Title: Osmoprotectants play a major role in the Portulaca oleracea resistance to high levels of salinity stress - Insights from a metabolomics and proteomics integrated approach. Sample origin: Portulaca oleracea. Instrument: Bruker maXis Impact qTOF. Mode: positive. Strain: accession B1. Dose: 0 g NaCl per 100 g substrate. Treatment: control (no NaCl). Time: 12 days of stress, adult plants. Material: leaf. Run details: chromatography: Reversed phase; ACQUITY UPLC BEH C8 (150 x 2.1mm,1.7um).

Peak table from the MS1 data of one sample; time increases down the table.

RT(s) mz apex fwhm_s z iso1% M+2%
6 378.9 1.6e3 1 - - -
7 930.2 2.8e3 3 - - -
7 998.1 2.7e3 3 - - -
7 288.9 2.6e3 3 - - -
7 907.5 2.3e3 3 - - -
7 874.3 2.1e3 2 - - -
7 806.8 2.5e3 4 - - -
7 424.9 1.6e3 3 - - -
7 237.1 1.1e3 2 - - -
7 197.0 2.2e3 4 - - -
7 158.1 2.1e3 4 - - -
8 175.0 1.9e3 8 - - -
11 218.0 1.9e3 16 - - -
14 177.0 1.8e3 9 - - -
16 119.1 1.3e3 3 - - -
18 105.0 1.5e3 2 - - -
19 236.0 1.4e3 4 - - -
22 186.0 1.5e3 2 - - -
23 159.0 2.0e3 14 - - -
24 177.0 1.7e3 15 - - -
24 105.0 1.2e3 3 - - -
25 160.0 1.6e3 6 - - -
26 285.3 1.3e3 4 - - -
28 218.0 1.8e3 6 - - -
29 236.0 1.2e3 5 - - -
33 149.0 2.1e3 35 - - -
34 218.0 1.5e3 4 - - -
34 119.1 1.6e3 11 - - -
35 220.0 1.1e3 2 - - -
35 105.0 1.5e3 3 - - -
35 186.0 1.2e3 3 - - -
42 142.0 2.8e3 9 - - -
42 160.0 2.1e3 14 - - -
42 177.0 2.1e3 8 - - -
42 285.3 1.6e3 5 - - -
42 218.0 2.3e3 4 - - -
44 413.9 2.2e3 6 - - -
45 308.0 1.6e3 3 - - -
45 106.1 1.6e3 6 - - -
45 296.9 2.4e3 4 - - -
45 383.9 2.4e3 3 - - -
45 706.4 2.4e3 3 - - -
45 374.0 1.8e3 3 - - -
45 150.1 1.7e3 4 - - -
45 692.9 1.6e3 2 - - -
45 507.9 1.5e3 2 - - -
45 355.0 1.5e3 3 - - -
45 489.0 1.4e3 3 - - -
45 708.9 1.4e3 2 - - -
45 176.1 1.2e3 1 - - -
45 316.0 2.4e3 4 - - -
45 469.9 2.4e3 4 - - -
45 754.9 2.4e3 3 - - -
45 487.0 2.3e3 3 - - -
45 469.0 2.3e3 3 - - -
45 707.4 2.1e3 4 - - -
45 648.9 2.1e3 3 - - -
45 119.6 2.0e3 5 - - -
45 86.5 1.9e3 2 - - -
45 649.9 1.9e3 3 - - -
45 581.9 1.9e3 3 - - -
45 657.9 1.8e3 2 - - -
45 506.9 1.8e3 3 - - -
45 867.8 1.7e3 2 - - -
45 764.4 1.7e3 3 - - -
45 414.9 1.6e3 2 - - -
45 635.4 1.5e3 2 - - -
45 773.9 1.5e3 2 - - -
45 535.4 1.5e3 2 - - -
45 656.9 1.4e3 3 - - -
45 450.9 1.4e3 3 - - -
46 384.9 2.9e3 4 - - -
46 304.1 2.7e3 4 - - -
46 497.9 2.4e3 3 - - -
46 556.9 2.4e3 3 - - -
46 612.9 2.2e3 4 - - -
46 292.0 2.2e3 3 - - -
46 753.9 2.2e3 3 - - -
46 432.9 2.1e3 3 - - -
46 282.0 2.0e3 3 - - -
46 705.9 2.0e3 3 - - -
46 507.4 2.0e3 2 - - -
46 613.9 2.0e3 2 - - -
46 199.1 1.9e3 3 - - -
46 176.0 1.8e3 4 - - -
46 115.0 1.8e3 3 - - -
46 611.9 1.7e3 3 - - -
46 763.9 1.7e3 3 - - -
46 424.0 1.7e3 3 - - -
46 569.9 1.7e3 3 - - -
46 650.4 1.6e3 3 - - -
46 123.0 1.6e3 4 - - -
46 553.9 1.5e3 3 - - -
46 570.9 1.4e3 2 - - -
46 546.9 1.4e3 2 - - -
46 226.0 1.4e3 2 - - -
46 494.9 1.4e3 2 - - -
46 519.9 1.3e3 3 - - -
46 765.9 1.2e3 2 - - -
46 305.1 2.9e3 3 - - -
